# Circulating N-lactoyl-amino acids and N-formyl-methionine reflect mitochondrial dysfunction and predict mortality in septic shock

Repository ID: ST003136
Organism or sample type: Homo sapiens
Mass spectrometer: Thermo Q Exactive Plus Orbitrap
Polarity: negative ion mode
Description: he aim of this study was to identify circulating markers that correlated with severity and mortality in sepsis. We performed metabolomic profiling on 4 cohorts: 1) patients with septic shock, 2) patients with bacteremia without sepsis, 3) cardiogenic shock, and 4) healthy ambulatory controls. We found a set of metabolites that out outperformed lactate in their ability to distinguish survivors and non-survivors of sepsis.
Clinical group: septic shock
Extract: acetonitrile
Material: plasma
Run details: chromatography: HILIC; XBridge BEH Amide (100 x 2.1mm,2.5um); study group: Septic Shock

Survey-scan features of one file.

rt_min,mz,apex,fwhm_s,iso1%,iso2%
6.74,397.079,2.0e5,8,-,-
6.76,149.009,9.3e4,9,-,-
6.78,92.035,8.2e5,477,-,-
6.78,83.025,8.0e5,17,-,-
6.78,205.035,7.4e5,8,-,-
6.78,85.030,3.7e5,5,-,-
6.78,391.008,2.4e5,10,-,-
6.78,636.086,9.5e4,8,-,-
6.78,116.072,8.8e4,132,-,-
6.78,957.175,7.7e4,6,-,-
6.80,307.078,3.6e5,5,-,-
6.80,665.086,1.8e5,13,29,-
6.80,272.071,1.7e5,11,-,-
6.80,209.030,1.4e5,20,-,-
6.80,703.033,1.2e5,12,-,-
6.80,146.025,9.2e4,6,-,-
6.80,606.160,7.0e4,6,-,-
6.80,237.007,5.9e4,5,-,-
6.80,411.033,5.5e4,8,-,-
6.80,649.120,5.4e4,18,-,-
6.80,148.041,3.7e4,74,-,-
6.80,141.073,3.6e4,14,-,-
6.82,129.019,6.1e5,6,-,-
6.82,91.030,2.7e5,7,-,-
6.82,97.041,2.4e5,94,-,-
6.82,126.017,1.0e5,265,-,-
6.82,122.022,1.0e5,19,-,-
6.82,217.016,9.0e4,8,-,-
6.82,122.025,8.4e4,209,-,-
6.82,995.123,5.7e4,7,-,-
6.82,185.077,5.0e4,108,-,-
6.82,172.998,4.9e4,14,-,-
6.82,137.996,3.6e4,18,-,-
6.82,697.023,2.9e4,11,-,-
6.83,294.993,6.7e5,12,7,4
6.83,337.040,1.2e5,11,-,-
6.83,305.063,1.2e5,6,-,-
6.83,372.971,5.9e4,12,-,-
6.83,227.087,4.4e4,151,-,-
6.83,171.020,3.0e4,21,-,-
6.83,100.010,3.0e4,28,-,-
6.83,385.007,2.9e4,6,-,-
6.85,87.009,8.1e5,11,4,-
6.85,293.997,1.8e5,12,-,-
6.85,250.987,1.3e5,13,-,-
6.85,725.016,7.1e4,12,39,-
6.85,158.994,6.3e4,6,-,-
6.85,189.588,5.6e4,10,-,-
6.85,88.004,5.4e4,71,-,-
6.85,538.015,4.6e4,6,-,-
6.85,521.057,3.7e4,9,-,-
6.87,191.027,5.7e5,17,-,-
6.87,449.153,4.8e5,5,15,-
6.87,190.930,2.0e5,7,-,-
6.87,401.069,1.3e5,7,-,-
6.87,74.025,1.0e5,136,-,-
6.87,221.067,7.9e4,206,-,-
6.87,224.072,6.1e4,5,-,-
6.87,130.023,4.8e4,18,-,-
6.87,130.998,3.9e4,8,-,-
6.87,315.070,3.7e4,9,-,-
6.87,116.026,3.1e4,23,-,-
6.87,81.991,3.0e4,13,-,-
6.87,358.033,3.0e4,25,-,-
6.89,335.047,4.5e5,24,14,-
6.89,96.970,4.2e5,11,-,-
6.89,344.005,3.8e5,28,-,-
6.89,191.107,2.5e5,12,-,-
6.89,448.990,8.8e4,35,-,-
6.89,407.090,7.3e4,8,-,-
6.89,141.023,6.6e4,13,-,-
6.89,709.051,6.4e4,13,-,-
6.89,199.170,6.1e4,48,-,-
6.89,123.902,4.8e4,45,-,-
6.91,73.030,5.5e5,11,-,-
6.91,433.015,4.3e5,19,10,-
6.91,147.030,3.9e5,100,6,-
6.91,116.928,1.5e5,11,-,-
6.91,335.158,1.4e5,6,-,-
6.91,687.068,1.2e5,14,23,-
6.91,154.999,1.0e5,18,-,-
6.91,213.002,9.5e4,72,-,-
6.91,115.076,8.6e4,12,-,-
6.91,368.986,8.1e4,25,-,-
6.91,192.468,6.3e4,14,-,-
6.91,731.031,5.8e4,17,-,-
6.91,261.073,4.8e4,13,-,-
6.91,348.000,3.6e4,22,-,-
6.91,465.991,3.1e4,16,-,-
6.91,543.039,2.9e4,7,-,-
6.93,342.000,6.0e5,27,-,-
6.93,515.018,1.1e5,16,-,-
6.93,425.998,6.9e4,27,-,-
6.93,473.008,6.2e4,16,-,-
6.93,671.102,3.9e4,13,-,-
6.93,365.988,3.8e4,53,-,-
6.93,300.005,3.4e4,17,-,-
6.93,505.093,3.2e4,18,-,-
6.95,357.029,2.8e5,22,-,-
6.95,91.030,2.6e5,11,-,-
